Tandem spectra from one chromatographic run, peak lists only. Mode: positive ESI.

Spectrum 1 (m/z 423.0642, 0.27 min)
| m/z | rel. int. |
|---|---|
| 80.949 | 3 |
| 173.028 | 2 |
| 185.042 | 17 |
| 203.053 | 44 |
| 204.052 | 3 |
| 205.037 | 2 |
| 241.011 | 2 |
| 244.079 | 5 |
| 245.063 | 3 |
| 259.026 | 3 |
| 263.061 | 2 |
| 365.105 | 100 |
| 366.108 | 12 |

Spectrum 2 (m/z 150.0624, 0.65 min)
| m/z | rel. int. |
|---|---|
| 77.041 | 12 |
| 95.050 | 24 |
| 105.035 | 100 |
| 106.047 | 5 |
| 114.047 | 5 |

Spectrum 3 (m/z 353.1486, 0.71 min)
| m/z | rel. int. |
|---|---|
| 112.991 | 10 |
| 115.008 | 9 |
| 131.003 | 8 |
| 133.017 | 18 |
| 141.090 | 12 |
| 147.033 | 6 |
| 149.012 | 9 |
| 151.028 | 16 |
| 157.083 | 5 |
| 165.044 | 6 |
| 169.042 | 5 |
| 173.050 | 14 |
| 183.052 | 4 |
| 189.044 | 31 |
| 191.059 | 71 |
| 192.060 | 7 |
| 207.054 | 38 |
| 209.069 | 100 |
| 210.070 | 9 |
| 219.054 | 90 |
| 221.075 | 4 |
| 237.065 | 100 |
| 238.067 | 12 |
| 307.139 | 4 |

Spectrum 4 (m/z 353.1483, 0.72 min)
| m/z | rel. int. |
|---|---|
| 115.007 | 12 |
| 131.002 | 10 |
| 133.018 | 15 |
| 141.093 | 7 |
| 149.013 | 10 |
| 151.028 | 13 |
| 169.035 | 5 |
| 173.049 | 7 |
| 189.043 | 26 |
| 191.058 | 69 |
| 192.061 | 7 |
| 199.093 | 7 |
| 205.037 | 6 |
| 207.053 | 30 |
| 208.059 | 5 |
| 209.070 | 100 |
| 210.075 | 6 |
| 215.055 | 5 |
| 219.054 | 63 |
| 220.055 | 8 |
| 221.074 | 7 |
| 237.064 | 83 |
| 238.068 | 9 |
| 261.072 | 5 |

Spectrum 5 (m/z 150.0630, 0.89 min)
| m/z | rel. int. |
|---|---|
| 77.040 | 24 |
| 91.053 | 7 |
| 95.049 | 25 |
| 105.035 | 100 |
| 106.037 | 5 |

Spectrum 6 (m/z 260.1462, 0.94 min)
| m/z | rel. int. |
|---|---|
| 107.085 | 5 |
| 109.043 | 4 |
| 118.047 | 25 |
| 125.096 | 10 |
| 127.008 | 2 |
| 127.052 | 13 |
| 135.058 | 3 |
| 143.108 | 5 |
| 144.062 | 16 |
| 145.018 | 3 |
| 146.002 | 2 |
| 147.033 | 3 |
| 151.071 | 6 |
| 153.068 | 3 |
| 159.033 | 3 |
| 162.082 | 15 |
| 171.086 | 100 |
| 172.089 | 2 |
| 173.048 | 3 |
| 180.091 | 48 |
| 181.053 | 4 |
| 191.060 | 5 |
| 199.065 | 22 |
| 217.075 | 46 |
| 218.079 | 4 |
| 235.086 | 8 |

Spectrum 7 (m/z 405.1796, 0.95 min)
| m/z | rel. int. |
|---|---|
| 143.106 | 3 |
| 159.033 | 2 |
| 181.054 | 4 |
| 199.064 | 35 |
| 200.065 | 2 |
| 217.075 | 100 |
| 218.079 | 8 |
| 227.060 | 7 |
| 235.085 | 33 |
| 236.087 | 4 |
| 245.069 | 74 |
| 246.073 | 7 |
| 263.080 | 41 |
| 264.083 | 4 |
| 341.164 | 5 |

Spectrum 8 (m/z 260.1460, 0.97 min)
| m/z | rel. int. |
|---|---|
| 107.087 | 5 |
| 109.042 | 5 |
| 118.047 | 18 |
| 125.097 | 10 |
| 127.052 | 16 |
| 135.058 | 3 |
| 143.107 | 3 |
| 144.062 | 15 |
| 145.017 | 4 |
| 146.002 | 2 |
| 151.071 | 7 |
| 153.069 | 3 |
| 155.037 | 2 |
| 159.032 | 3 |
| 162.081 | 12 |
| 163.029 | 2 |
| 165.043 | 3 |
| 171.086 | 100 |
| 173.049 | 6 |
| 177.043 | 2 |
| 180.091 | 54 |
| 181.053 | 4 |
| 191.058 | 5 |
| 199.064 | 23 |
| 200.068 | 3 |
| 217.075 | 52 |
| 218.079 | 4 |
| 235.086 | 7 |

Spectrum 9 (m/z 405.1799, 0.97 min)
| m/z | rel. int. |
|---|---|
| 143.107 | 3 |
| 181.053 | 6 |
| 199.064 | 34 |
| 200.067 | 3 |
| 217.074 | 100 |
| 218.079 | 10 |
| 227.058 | 7 |
| 235.086 | 31 |
| 236.089 | 3 |
| 245.069 | 68 |
| 246.073 | 6 |
| 263.080 | 38 |
| 264.084 | 5 |
| 341.167 | 5 |
| 359.175 | 2 |

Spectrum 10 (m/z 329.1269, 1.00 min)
| m/z | rel. int. |
|---|---|
| 105.034 | 22 |
| 107.087 | 3 |
| 125.096 | 4 |
| 143.041 | 3 |
| 143.107 | 4 |
| 149.061 | 100 |
| 168.998 | 3 |
| 171.087 | 8 |
| 177.042 | 3 |
| 179.060 | 4 |
| 180.092 | 11 |
| 183.094 | 3 |
| 186.020 | 3 |
| 187.028 | 12 |
| 187.069 | 3 |
| 199.066 | 12 |
| 200.065 | 3 |
| 204.037 | 3 |
| 205.035 | 26 |
| 215.061 | 2 |
| 217.076 | 21 |
| 223.048 | 5 |
| 235.082 | 3 |
| 329.129 | 3 |

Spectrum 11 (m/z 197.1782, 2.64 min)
| m/z | rel. int. |
|---|---|
| 70.068 | 100 |
| 79.056 | 5 |
| 91.057 | 10 |
| 95.051 | 8 |
| 105.047 | 11 |
| 109.066 | 5 |
| 112.089 | 16 |
| 131.004 | 4 |

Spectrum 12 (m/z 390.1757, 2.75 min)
| m/z | rel. int. |
|---|---|
| 70.067 | 100 |
| 105.036 | 10 |
| 112.088 | 33 |
| 113.089 | 5 |
| 124.085 | 10 |
| 125.098 | 9 |
| 149.024 | 24 |
| 149.063 | 6 |
| 149.098 | 9 |
| 153.091 | 10 |
| 156.014 | 21 |
| 163.082 | 6 |
| 186.034 | 8 |
| 204.046 | 47 |
| 279.092 | 46 |
| 280.095 | 15 |
| 281.089 | 10 |
| 331.130 | 6 |

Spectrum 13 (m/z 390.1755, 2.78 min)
| m/z | rel. int. |
|---|---|
| 70.068 | 100 |
| 71.068 | 4 |
| 112.088 | 30 |
| 121.103 | 5 |
| 124.088 | 17 |
| 139.041 | 5 |
| 149.024 | 13 |
| 156.015 | 15 |
| 174.116 | 5 |
| 186.041 | 8 |
| 193.082 | 5 |
| 204.045 | 33 |
| 205.047 | 4 |
| 213.115 | 10 |
| 217.082 | 4 |
| 279.094 | 76 |
| 280.095 | 6 |
| 281.096 | 4 |

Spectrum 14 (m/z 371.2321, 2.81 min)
| m/z | rel. int. |
|---|---|
| 84.962 | 32 |
| 87.047 | 5 |
| 89.062 | 100 |
| 90.065 | 5 |
| 102.974 | 9 |
| 109.069 | 6 |
| 133.088 | 78 |
| 134.090 | 6 |
| 149.014 | 5 |
| 169.021 | 13 |
| 177.114 | 12 |
| 179.079 | 5 |
| 187.030 | 31 |
| 205.039 | 19 |
| 209.050 | 5 |
| 217.080 | 6 |
| 227.060 | 30 |
| 228.066 | 8 |
| 233.076 | 6 |
| 244.077 | 5 |
| 245.075 | 28 |
| 255.068 | 6 |
| 285.106 | 5 |
| 369.191 | 15 |
| 369.230 | 5 |

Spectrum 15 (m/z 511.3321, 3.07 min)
| m/z | rel. int. |
|---|---|
| 265.145 | 14 |
| 266.147 | 2 |
| 267.161 | 100 |
| 268.165 | 17 |
| 269.170 | 2 |

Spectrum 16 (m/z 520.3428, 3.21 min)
| m/z | rel. int. |
|---|---|
| 87.047 | 4 |
| 89.062 | 75 |
| 90.065 | 6 |
| 107.073 | 3 |
| 117.096 | 2 |
| 131.074 | 3 |
| 133.089 | 100 |
| 134.092 | 7 |
| 175.099 | 3 |
| 177.115 | 30 |
| 178.118 | 5 |
| 221.142 | 3 |
| 261.116 | 2 |
| 263.132 | 3 |
| 265.144 | 9 |
| 267.163 | 3 |
| 279.131 | 2 |
| 281.140 | 3 |
| 283.159 | 3 |
| 293.143 | 4 |
| 295.158 | 3 |
| 309.193 | 2 |
| 459.291 | 2 |
| 503.315 | 9 |
| 504.320 | 3 |
| 517.233 | 2 |
| 520.341 | 3 |

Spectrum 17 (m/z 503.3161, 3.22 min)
| m/z | rel. int. |
|---|---|
| 87.047 | 12 |
| 89.062 | 100 |
| 90.066 | 6 |
| 123.047 | 6 |
| 131.072 | 8 |
| 133.089 | 82 |
| 134.095 | 9 |
| 177.116 | 19 |
| 181.051 | 8 |
| 241.113 | 7 |
| 243.132 | 7 |
| 247.100 | 9 |
| 251.135 | 11 |
| 261.116 | 18 |
| 263.130 | 8 |
| 265.110 | 22 |
| 265.148 | 22 |
| 267.110 | 6 |
| 267.158 | 16 |
| 275.097 | 7 |
| 277.110 | 6 |
| 279.122 | 7 |
| 283.098 | 6 |
| 291.126 | 9 |
| 293.137 | 9 |
| 303.090 | 6 |
| 329.127 | 6 |
| 501.210 | 5 |

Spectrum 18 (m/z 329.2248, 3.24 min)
| m/z | rel. int. |
|---|---|
| 70.068 | 7 |
| 85.031 | 4 |
| 93.073 | 4 |
| 95.088 | 19 |
| 99.083 | 3 |
| 109.104 | 15 |
| 112.089 | 6 |
| 113.063 | 4 |
| 114.105 | 3 |
| 115.089 | 4 |
| 116.073 | 17 |
| 119.088 | 8 |
| 127.115 | 4 |
| 130.100 | 11 |
| 137.099 | 16 |
| 149.063 | 6 |
| 154.126 | 3 |
| 155.110 | 100 |
| 156.113 | 8 |
| 158.096 | 26 |
| 166.126 | 3 |
| 175.122 | 50 |
| 176.126 | 4 |
| 208.174 | 5 |
| 251.181 | 4 |
| 270.175 | 6 |
| 312.198 | 4 |
| 329.225 | 52 |

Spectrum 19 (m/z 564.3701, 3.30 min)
| m/z | rel. int. |
|---|---|
| 87.047 | 5 |
| 89.062 | 58 |
| 90.066 | 3 |
| 107.073 | 2 |
| 131.073 | 5 |
| 133.089 | 100 |
| 134.093 | 8 |
| 175.101 | 3 |
| 177.116 | 44 |
| 178.119 | 4 |
| 221.142 | 10 |
| 249.115 | 9 |
| 265.170 | 3 |
| 267.162 | 3 |
| 307.157 | 6 |
| 321.136 | 3 |
| 323.150 | 5 |
| 337.111 | 6 |
| 353.207 | 2 |
| 547.343 | 18 |
| 548.351 | 6 |
| 564.369 | 5 |

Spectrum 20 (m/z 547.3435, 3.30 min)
| m/z | rel. int. |
|---|---|
| 87.045 | 8 |
| 89.063 | 98 |
| 90.067 | 6 |
| 123.045 | 5 |
| 131.072 | 6 |
| 133.089 | 100 |
| 134.093 | 10 |
| 177.116 | 42 |
| 207.070 | 4 |
| 217.158 | 10 |
| 221.140 | 5 |
| 233.080 | 5 |
| 249.118 | 14 |
| 263.087 | 5 |
| 265.147 | 10 |
| 267.161 | 15 |
| 281.142 | 4 |
| 283.154 | 5 |
| 285.135 | 12 |
| 293.137 | 5 |
| 301.101 | 4 |
| 305.140 | 4 |
| 307.119 | 5 |
| 307.156 | 23 |
| 319.112 | 8 |
| 321.137 | 5 |
| 337.114 | 30 |
| 545.219 | 6 |

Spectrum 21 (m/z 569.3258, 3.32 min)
| m/z | rel. int. |
|---|---|
| 219.105 | 2 |
| 249.117 | 14 |
| 250.124 | 3 |
| 267.162 | 22 |
| 268.166 | 4 |
| 283.126 | 2 |
| 283.157 | 2 |
| 284.189 | 1 |
| 293.139 | 1 |
| 299.103 | 1 |
| 301.137 | 7 |
| 307.160 | 3 |
| 309.172 | 1 |
| 319.150 | 1 |
| 320.153 | 1 |
| 323.152 | 8 |
| 324.154 | 1 |
| 325.127 | 2 |
| 325.167 | 4 |
| 325.203 | 3 |
| 326.173 | 1 |
| 326.205 | 1 |
| 327.090 | 1 |
| 327.182 | 1 |
| 329.134 | 15 |
| 330.137 | 1 |
| 567.378 | 1 |
| 569.326 | 100 |

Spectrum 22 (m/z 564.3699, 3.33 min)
| m/z | rel. int. |
|---|---|
| 89.062 | 19 |
| 133.089 | 32 |
| 177.113 | 10 |
| 209.159 | 7 |
| 249.116 | 37 |
| 261.049 | 8 |
| 265.149 | 8 |
| 267.162 | 100 |
| 268.166 | 16 |
| 283.126 | 17 |
| 301.137 | 90 |
| 302.144 | 8 |
| 307.157 | 6 |
| 317.118 | 7 |
| 318.076 | 7 |
| 319.105 | 61 |
| 319.148 | 42 |
| 320.111 | 13 |
| 321.100 | 32 |
| 321.141 | 21 |
| 322.133 | 7 |
| 323.155 | 34 |
| 325.170 | 7 |
| 337.116 | 57 |
| 339.116 | 24 |
| 527.307 | 10 |
| 547.339 | 6 |
| 561.168 | 7 |

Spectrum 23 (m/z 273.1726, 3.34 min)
| m/z | rel. int. |
|---|---|
| 95.089 | 6 |
| 105.037 | 26 |
| 109.066 | 7 |
| 119.089 | 6 |
| 121.106 | 5 |
| 131.084 | 5 |
| 133.102 | 7 |
| 148.991 | 6 |
| 149.016 | 6 |
| 149.095 | 5 |
| 151.077 | 22 |
| 159.013 | 7 |
| 160.993 | 5 |
| 167.024 | 5 |
| 179.006 | 8 |
| 181.095 | 5 |
| 197.021 | 10 |
| 203.064 | 6 |
| 205.078 | 6 |
| 209.158 | 6 |
| 210.197 | 6 |
| 213.024 | 7 |
| 215.029 | 12 |
| 215.063 | 5 |
| 217.082 | 8 |
| 229.050 | 5 |
| 231.040 | 6 |
| 273.172 | 100 |

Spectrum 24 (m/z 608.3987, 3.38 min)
| m/z | rel. int. |
|---|---|
| 87.047 | 6 |
| 89.062 | 60 |
| 90.065 | 4 |
| 131.075 | 7 |
| 133.089 | 100 |
| 134.092 | 6 |
| 175.101 | 5 |
| 177.116 | 50 |
| 178.120 | 6 |
| 221.144 | 9 |
| 265.169 | 4 |
| 267.162 | 54 |
| 268.167 | 8 |
| 301.140 | 3 |
| 309.194 | 3 |
| 363.184 | 2 |
| 365.143 | 6 |
| 365.203 | 3 |
| 367.179 | 4 |
| 367.217 | 4 |
| 591.371 | 22 |
| 592.373 | 7 |
| 605.235 | 2 |
| 608.399 | 7 |

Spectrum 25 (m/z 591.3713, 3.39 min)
| m/z | rel. int. |
|---|---|
| 87.047 | 10 |
| 89.062 | 73 |
| 107.073 | 4 |
| 131.074 | 6 |
| 133.089 | 100 |
| 134.093 | 11 |
| 137.060 | 5 |
| 177.116 | 28 |
| 209.159 | 5 |
| 221.147 | 5 |
| 267.163 | 37 |
| 268.169 | 6 |
| 275.131 | 5 |
| 283.115 | 5 |
| 293.142 | 10 |
| 299.098 | 8 |
| 301.139 | 12 |
| 303.097 | 4 |
| 317.067 | 4 |
| 321.173 | 5 |
| 325.204 | 5 |
| 337.120 | 5 |
| 346.124 | 26 |
| 347.123 | 5 |
| 347.158 | 6 |
| 349.169 | 6 |
| 351.148 | 5 |
| 351.187 | 9 |

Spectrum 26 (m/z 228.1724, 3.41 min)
| m/z | rel. int. |
|---|---|
| 71.052 | 16 |
| 81.073 | 24 |
| 85.067 | 16 |
| 91.056 | 18 |
| 93.073 | 41 |
| 95.052 | 21 |
| 95.089 | 37 |
| 97.067 | 36 |
| 99.046 | 26 |
| 99.083 | 15 |
| 105.073 | 41 |
| 107.089 | 41 |
| 109.068 | 23 |
| 109.104 | 89 |
| 119.089 | 26 |
| 121.105 | 21 |
| 123.084 | 90 |
| 123.120 | 14 |
| 125.099 | 36 |
| 131.089 | 23 |
| 133.104 | 55 |
| 135.084 | 22 |
| 137.100 | 19 |
| 149.136 | 30 |
| 151.115 | 100 |
| 152.119 | 15 |
| 173.137 | 16 |
| 209.159 | 14 |

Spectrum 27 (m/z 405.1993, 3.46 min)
| m/z | rel. int. |
|---|---|
| 105.036 | 7 |
| 106.044 | 4 |
| 107.053 | 5 |
| 121.067 | 5 |
| 131.054 | 9 |
| 147.049 | 4 |
| 149.064 | 7 |
| 149.101 | 6 |
| 151.080 | 4 |
| 161.061 | 10 |
| 161.096 | 4 |
| 163.033 | 4 |
| 163.078 | 12 |
| 163.116 | 4 |
| 167.073 | 100 |
| 168.077 | 4 |
| 175.078 | 4 |
| 179.073 | 5 |
| 181.056 | 5 |
| 193.093 | 7 |
| 195.107 | 4 |
| 217.079 | 4 |
| 219.103 | 4 |
| 233.084 | 5 |
| 233.113 | 5 |
| 237.034 | 4 |
| 247.093 | 5 |
| 403.205 | 4 |

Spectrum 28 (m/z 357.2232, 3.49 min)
| m/z | rel. int. |
|---|---|
| 81.074 | 10 |
| 84.084 | 10 |
| 95.087 | 9 |
| 99.047 | 25 |
| 102.095 | 17 |
| 105.037 | 14 |
| 115.042 | 19 |
| 123.119 | 38 |
| 143.098 | 51 |
| 145.053 | 26 |
| 153.059 | 15 |
| 155.111 | 18 |
| 156.106 | 10 |
| 159.069 | 53 |
| 163.078 | 20 |
| 167.074 | 11 |
| 202.112 | 81 |
| 203.118 | 8 |
| 207.096 | 6 |
| 216.127 | 100 |
| 217.129 | 16 |
| 227.145 | 7 |
| 228.129 | 9 |
| 242.143 | 8 |
| 250.159 | 12 |
| 267.105 | 7 |
| 324.226 | 9 |
| 355.200 | 7 |

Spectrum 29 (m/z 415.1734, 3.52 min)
| m/z | rel. int. |
|---|---|
| 167.075 | 3 |
| 171.038 | 3 |
| 189.049 | 3 |
| 209.052 | 4 |
| 227.064 | 28 |
| 228.066 | 2 |
| 245.075 | 89 |
| 246.078 | 9 |
| 263.086 | 100 |
| 264.089 | 9 |
| 265.089 | 2 |
| 281.096 | 6 |
| 415.173 | 6 |

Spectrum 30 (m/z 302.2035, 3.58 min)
| m/z | rel. int. |
|---|---|
| 95.051 | 8 |
| 98.977 | 8 |
| 99.080 | 8 |
| 107.052 | 100 |
| 108.055 | 48 |
| 109.066 | 8 |
| 111.084 | 10 |
| 119.090 | 6 |
| 123.085 | 6 |
| 125.062 | 8 |
| 133.068 | 13 |
| 133.105 | 7 |
| 139.080 | 6 |
| 141.093 | 9 |
| 145.067 | 6 |
| 145.104 | 10 |
| 147.083 | 17 |
| 149.103 | 10 |
| 163.119 | 6 |
| 167.113 | 8 |
| 177.009 | 7 |
| 189.129 | 9 |
| 191.109 | 14 |
| 207.142 | 10 |
| 209.122 | 48 |
| 231.147 | 8 |
| 249.154 | 12 |
| 267.095 | 8 |

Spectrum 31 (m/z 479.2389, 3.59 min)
| m/z | rel. int. |
|---|---|
| 107.052 | 100 |
| 108.056 | 9 |
| 121.067 | 4 |
| 131.053 | 3 |
| 133.068 | 26 |
| 134.072 | 2 |
| 137.063 | 2 |
| 145.068 | 7 |
| 147.084 | 15 |
| 149.064 | 8 |
| 157.069 | 2 |
| 161.100 | 8 |
| 173.064 | 5 |
| 173.101 | 3 |
| 175.078 | 2 |
| 187.116 | 32 |
| 188.119 | 5 |
| 269.109 | 2 |
| 281.160 | 15 |
| 282.163 | 3 |
| 299.171 | 3 |

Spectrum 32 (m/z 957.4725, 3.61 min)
| m/z | rel. int. |
|---|---|
| 107.052 | 70 |
| 108.055 | 5 |
| 133.068 | 15 |
| 134.072 | 2 |
| 147.084 | 10 |
| 151.076 | 3 |
| 161.100 | 5 |
| 173.100 | 2 |
| 187.117 | 37 |
| 188.119 | 6 |
| 281.161 | 100 |
| 282.164 | 21 |
| 283.164 | 2 |
| 299.171 | 33 |
| 300.176 | 5 |
| 317.181 | 19 |
| 318.187 | 3 |

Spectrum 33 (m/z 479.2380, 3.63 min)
| m/z | rel. int. |
|---|---|
| 107.052 | 100 |
| 108.055 | 9 |
| 131.052 | 6 |
| 133.068 | 30 |
| 137.061 | 6 |
| 147.083 | 11 |
| 149.063 | 11 |
| 151.043 | 14 |
| 151.078 | 5 |
| 161.098 | 7 |
| 163.043 | 12 |
| 165.057 | 5 |
| 173.065 | 8 |
| 187.114 | 26 |
| 207.106 | 4 |
| 221.103 | 5 |
| 221.123 | 17 |
| 222.120 | 5 |
| 233.083 | 9 |
| 233.121 | 8 |
| 247.092 | 5 |
| 267.128 | 8 |
| 267.162 | 28 |
| 283.160 | 4 |
| 303.092 | 14 |
| 307.123 | 5 |
| 477.264 | 13 |
| 479.241 | 10 |

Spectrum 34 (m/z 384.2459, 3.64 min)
| m/z | rel. int. |
|---|---|
| 58.048 | 8 |
| 73.032 | 33 |
| 74.036 | 5 |
| 80.056 | 23 |
| 87.046 | 11 |
| 89.063 | 100 |
| 102.071 | 22 |
| 107.050 | 6 |
| 124.085 | 12 |
| 133.089 | 55 |
| 146.098 | 5 |
| 149.062 | 6 |
| 149.099 | 5 |
| 155.106 | 5 |
| 165.093 | 5 |
| 167.073 | 5 |
| 177.058 | 5 |
| 177.114 | 10 |
| 232.150 | 9 |
| 247.089 | 5 |
| 250.161 | 7 |
| 251.155 | 5 |
| 267.095 | 7 |
| 272.157 | 18 |
| 365.242 | 5 |
| 381.236 | 6 |
| 382.192 | 6 |
| 382.233 | 10 |

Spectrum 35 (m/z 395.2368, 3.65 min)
| m/z | rel. int. |
|---|---|
| 73.030 | 17 |
| 80.058 | 7 |
| 87.048 | 9 |
| 89.063 | 100 |
| 102.071 | 9 |
| 107.053 | 6 |
| 107.069 | 6 |
| 124.083 | 6 |
| 125.065 | 6 |
| 133.090 | 54 |
| 137.062 | 5 |
| 139.075 | 5 |
| 144.081 | 5 |
| 155.106 | 5 |
| 164.087 | 20 |
| 177.090 | 6 |
| 177.115 | 16 |
| 179.075 | 5 |
| 221.145 | 6 |
| 262.160 | 91 |
| 263.164 | 20 |
| 265.088 | 6 |
| 289.082 | 6 |
| 335.178 | 6 |
| 351.217 | 5 |
| 379.226 | 6 |
| 391.202 | 6 |
| 393.200 | 18 |

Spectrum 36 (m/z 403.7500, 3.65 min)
| m/z | rel. int. |
|---|---|
| 89.063 | 100 |
| 95.053 | 12 |
| 105.036 | 10 |
| 107.051 | 12 |
| 133.089 | 68 |
| 149.063 | 9 |
| 153.094 | 12 |
| 154.128 | 10 |
| 161.070 | 12 |
| 166.094 | 12 |
| 174.075 | 12 |
| 177.089 | 9 |
| 177.117 | 43 |
| 196.093 | 13 |
| 207.057 | 23 |
| 218.105 | 24 |
| 221.132 | 9 |
| 233.074 | 31 |
| 240.117 | 40 |
| 251.087 | 56 |
| 262.132 | 31 |
| 272.158 | 14 |
| 277.103 | 41 |
| 303.117 | 14 |
| 321.128 | 16 |
| 359.195 | 11 |
| 365.158 | 17 |
| 381.213 | 33 |

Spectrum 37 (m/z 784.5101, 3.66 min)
| m/z | rel. int. |
|---|---|
| 89.063 | 40 |
| 117.091 | 4 |
| 133.089 | 100 |
| 134.092 | 9 |
| 175.101 | 12 |
| 177.116 | 43 |
| 221.144 | 12 |
| 267.095 | 7 |
| 297.151 | 5 |
| 309.172 | 5 |
| 309.201 | 5 |
| 311.194 | 4 |
| 351.182 | 8 |
| 353.111 | 5 |
| 373.178 | 4 |
| 381.069 | 5 |
| 397.249 | 4 |
| 409.229 | 5 |
| 425.234 | 4 |
| 453.262 | 4 |
| 496.198 | 13 |
| 496.697 | 9 |
| 499.205 | 21 |
| 500.207 | 9 |
| 767.481 | 18 |
| 768.492 | 8 |
| 769.495 | 5 |
| 784.515 | 24 |

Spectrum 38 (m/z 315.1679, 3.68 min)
| m/z | rel. int. |
|---|---|
| 95.052 | 3 |
| 105.037 | 38 |
| 105.074 | 9 |
| 106.041 | 3 |
| 107.053 | 100 |
| 108.056 | 8 |
| 121.069 | 6 |
| 125.063 | 3 |
| 133.069 | 61 |
| 134.072 | 6 |
| 149.064 | 68 |
| 150.068 | 6 |
| 163.033 | 2 |
| 181.043 | 2 |
| 197.017 | 6 |
| 215.029 | 5 |
| 230.079 | 5 |
| 249.166 | 3 |
| 267.178 | 6 |
| 285.073 | 4 |
| 295.214 | 3 |
| 313.223 | 2 |

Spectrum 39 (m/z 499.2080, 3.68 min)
| m/z | rel. int. |
|---|---|
| 105.037 | 49 |
| 149.064 | 98 |
| 150.066 | 13 |
| 179.007 | 13 |
| 181.053 | 13 |
| 197.018 | 32 |
| 211.104 | 12 |
| 215.028 | 46 |
| 230.075 | 24 |
| 233.086 | 46 |
| 249.052 | 12 |
| 267.060 | 61 |
| 267.096 | 13 |
| 268.064 | 31 |
| 283.034 | 20 |
| 285.072 | 100 |
| 286.075 | 31 |
| 287.125 | 13 |
| 289.149 | 13 |
| 291.126 | 38 |
| 291.171 | 12 |
| 293.146 | 15 |
| 303.039 | 14 |
| 304.040 | 10 |
| 305.037 | 42 |
| 305.137 | 20 |
| 470.117 | 20 |
| 499.210 | 38 |

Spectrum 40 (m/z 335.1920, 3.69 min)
| m/z | rel. int. |
|---|---|
| 95.052 | 3 |
| 105.037 | 83 |
| 106.040 | 6 |
| 145.021 | 7 |
| 149.064 | 18 |
| 160.996 | 9 |
| 163.032 | 19 |
| 179.007 | 18 |
| 181.043 | 14 |
| 197.018 | 36 |
| 198.022 | 3 |
| 207.060 | 14 |
| 215.029 | 58 |
| 216.032 | 4 |
| 225.071 | 10 |
| 230.077 | 100 |
| 231.078 | 4 |
| 233.039 | 3 |
| 249.050 | 6 |
| 267.062 | 34 |
| 268.065 | 4 |
| 285.072 | 50 |
| 286.076 | 6 |

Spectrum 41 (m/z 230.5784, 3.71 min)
| m/z | rel. int. |
|---|---|
| 77.042 | 6 |
| 95.053 | 11 |
| 105.037 | 100 |
| 106.041 | 9 |
| 117.005 | 2 |
| 145.021 | 2 |
| 149.064 | 53 |
| 150.067 | 7 |
| 160.996 | 11 |
| 163.033 | 5 |
| 179.007 | 24 |
| 180.012 | 2 |
| 181.044 | 3 |
| 197.018 | 41 |
| 198.023 | 3 |
| 215.029 | 63 |
| 216.033 | 5 |

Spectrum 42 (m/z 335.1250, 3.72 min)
| m/z | rel. int. |
|---|---|
| 77.042 | 2 |
| 95.052 | 4 |
| 105.037 | 100 |
| 106.041 | 8 |
| 119.005 | 3 |
| 145.022 | 9 |
| 149.064 | 20 |
| 160.997 | 10 |
| 163.033 | 23 |
| 179.007 | 22 |
| 181.044 | 16 |
| 197.018 | 41 |
| 198.021 | 3 |
| 207.060 | 15 |
| 215.029 | 70 |
| 216.033 | 5 |
| 225.071 | 11 |
| 230.077 | 100 |
| 231.079 | 4 |
| 232.074 | 2 |
| 233.041 | 4 |
| 249.051 | 6 |
| 267.062 | 39 |
| 268.066 | 5 |
| 285.073 | 58 |
| 286.077 | 6 |

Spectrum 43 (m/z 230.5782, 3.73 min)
| m/z | rel. int. |
|---|---|
| 77.042 | 8 |
| 95.053 | 12 |
| 100.995 | 2 |
| 105.037 | 100 |
| 106.041 | 10 |
| 117.005 | 2 |
| 119.006 | 2 |
| 145.021 | 2 |
| 149.064 | 44 |
| 150.067 | 7 |
| 160.996 | 9 |
| 163.033 | 5 |
| 179.007 | 24 |
| 180.009 | 2 |
| 181.043 | 3 |
| 197.018 | 44 |
| 198.022 | 3 |
| 215.029 | 68 |
| 216.032 | 5 |

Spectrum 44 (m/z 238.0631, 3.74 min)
| m/z | rel. int. |
|---|---|
| 77.042 | 7 |
| 79.059 | 5 |
| 91.056 | 6 |
| 93.071 | 8 |
| 95.055 | 13 |
| 95.088 | 7 |
| 105.037 | 100 |
| 105.073 | 9 |
| 106.040 | 9 |
| 119.005 | 5 |
| 119.089 | 10 |
| 123.084 | 12 |
| 123.122 | 5 |
| 133.104 | 7 |
| 134.109 | 5 |
| 145.104 | 7 |
| 149.064 | 26 |
| 150.989 | 47 |
| 151.992 | 6 |
| 163.032 | 9 |
| 169.001 | 20 |
| 194.981 | 5 |
| 195.013 | 5 |
| 197.021 | 8 |
| 200.992 | 6 |
| 212.990 | 9 |
| 215.028 | 9 |
| 231.004 | 6 |

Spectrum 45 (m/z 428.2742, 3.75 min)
| m/z | rel. int. |
|---|---|
| 70.069 | 7 |
| 73.032 | 35 |
| 80.058 | 18 |
| 87.046 | 19 |
| 89.063 | 100 |
| 90.066 | 7 |
| 102.071 | 38 |
| 105.037 | 25 |
| 111.074 | 6 |
| 124.086 | 35 |
| 133.090 | 94 |
| 134.091 | 6 |
| 141.097 | 6 |
| 142.099 | 5 |
| 145.107 | 6 |
| 146.096 | 7 |
| 149.064 | 9 |
| 149.099 | 6 |
| 177.117 | 26 |
| 203.034 | 5 |
| 215.027 | 10 |
| 219.106 | 5 |
| 230.077 | 7 |
| 233.085 | 35 |
| 273.080 | 6 |
| 285.070 | 6 |
| 425.264 | 16 |
| 426.266 | 8 |

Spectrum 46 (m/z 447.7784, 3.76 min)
| m/z | rel. int. |
|---|---|
| 73.031 | 8 |
| 87.046 | 9 |
| 89.063 | 93 |
| 102.071 | 12 |
| 105.036 | 8 |
| 124.086 | 13 |
| 133.090 | 100 |
| 144.081 | 21 |
| 149.063 | 12 |
| 155.105 | 8 |
| 163.034 | 8 |
| 174.077 | 8 |
| 177.118 | 42 |
| 196.092 | 12 |
| 207.061 | 8 |
| 218.103 | 13 |
| 221.145 | 13 |
| 227.114 | 7 |
| 233.083 | 38 |
| 234.087 | 24 |
| 235.091 | 24 |
| 235.138 | 8 |
| 240.115 | 14 |
| 251.088 | 17 |
| 262.132 | 12 |
| 277.104 | 11 |
| 284.147 | 9 |
| 425.233 | 23 |

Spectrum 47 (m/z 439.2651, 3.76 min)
| m/z | rel. int. |
|---|---|
| 73.031 | 2 |
| 87.047 | 3 |
| 89.062 | 24 |
| 102.070 | 3 |
| 105.037 | 3 |
| 124.083 | 4 |
| 133.090 | 19 |
| 149.064 | 3 |
| 177.117 | 8 |
| 212.990 | 2 |
| 231.107 | 10 |
| 233.085 | 100 |
| 234.088 | 4 |
| 239.006 | 4 |
| 283.032 | 5 |
| 437.263 | 17 |

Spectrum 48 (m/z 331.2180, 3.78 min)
| m/z | rel. int. |
|---|---|
| 105.036 | 18 |
| 107.088 | 2 |
| 109.105 | 2 |
| 115.042 | 1 |
| 123.083 | 2 |
| 125.101 | 2 |
| 127.114 | 1 |
| 133.104 | 3 |
| 135.083 | 2 |
| 139.078 | 2 |
| 149.064 | 43 |
| 150.069 | 2 |
| 151.114 | 1 |
| 159.121 | 1 |
| 163.033 | 1 |
| 175.117 | 2 |
| 179.008 | 1 |
| 179.112 | 1 |
| 181.044 | 1 |
| 184.079 | 1 |
| 193.126 | 2 |
| 197.018 | 2 |
| 215.028 | 4 |
| 230.074 | 1 |
| 267.060 | 2 |
| 285.072 | 1 |
| 329.203 | 7 |
| 331.218 | 100 |

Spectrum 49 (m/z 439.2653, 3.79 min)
| m/z | rel. int. |
|---|---|
| 105.036 | 6 |
| 112.089 | 3 |
| 135.085 | 3 |
| 149.062 | 6 |
| 149.100 | 3 |
| 195.021 | 3 |
| 212.992 | 3 |
| 229.082 | 3 |
| 231.104 | 8 |
| 233.050 | 5 |
| 233.084 | 100 |
| 233.118 | 10 |
| 234.090 | 3 |
| 239.007 | 5 |
| 247.091 | 9 |
| 265.101 | 4 |
| 267.135 | 9 |
| 281.122 | 3 |
| 283.030 | 5 |
| 283.117 | 3 |
| 285.070 | 3 |
| 285.143 | 7 |
| 298.143 | 3 |
| 301.104 | 5 |
| 419.248 | 3 |
| 436.251 | 5 |
| 436.296 | 3 |
| 437.262 | 43 |

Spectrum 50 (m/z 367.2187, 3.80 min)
| m/z | rel. int. |
|---|---|
| 99.046 | 3 |
| 105.036 | 7 |
| 125.099 | 5 |
| 133.103 | 4 |
| 143.080 | 3 |
| 149.062 | 4 |
| 167.074 | 10 |
| 187.079 | 4 |
| 205.089 | 4 |
| 215.028 | 5 |
| 223.100 | 4 |
| 233.120 | 3 |
| 247.094 | 4 |
| 249.097 | 3 |
| 249.153 | 5 |
| 251.132 | 60 |
| 252.136 | 7 |
| 261.104 | 3 |
| 267.132 | 6 |
| 281.125 | 3 |
| 285.068 | 4 |
| 293.146 | 12 |
| 309.175 | 6 |
| 349.208 | 19 |
| 350.210 | 3 |
| 365.162 | 8 |
| 365.204 | 37 |
| 367.218 | 100 |

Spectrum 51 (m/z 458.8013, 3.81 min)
| m/z | rel. int. |
|---|---|
| 73.031 | 3 |
| 80.059 | 6 |
| 87.048 | 3 |
| 89.063 | 45 |
| 102.070 | 8 |
| 124.085 | 8 |
| 131.075 | 2 |
| 133.090 | 39 |
| 144.081 | 4 |
| 146.097 | 4 |
| 155.105 | 4 |
| 177.116 | 15 |
| 211.176 | 3 |
| 221.145 | 3 |
| 233.084 | 31 |
| 233.122 | 7 |
| 234.086 | 2 |
| 247.063 | 4 |
| 247.139 | 2 |
| 249.111 | 2 |
| 249.153 | 3 |
| 251.168 | 100 |
| 252.172 | 7 |
| 283.104 | 3 |
| 285.074 | 2 |
| 457.250 | 3 |

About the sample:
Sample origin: Homo sapiens
Acquired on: maXis
Study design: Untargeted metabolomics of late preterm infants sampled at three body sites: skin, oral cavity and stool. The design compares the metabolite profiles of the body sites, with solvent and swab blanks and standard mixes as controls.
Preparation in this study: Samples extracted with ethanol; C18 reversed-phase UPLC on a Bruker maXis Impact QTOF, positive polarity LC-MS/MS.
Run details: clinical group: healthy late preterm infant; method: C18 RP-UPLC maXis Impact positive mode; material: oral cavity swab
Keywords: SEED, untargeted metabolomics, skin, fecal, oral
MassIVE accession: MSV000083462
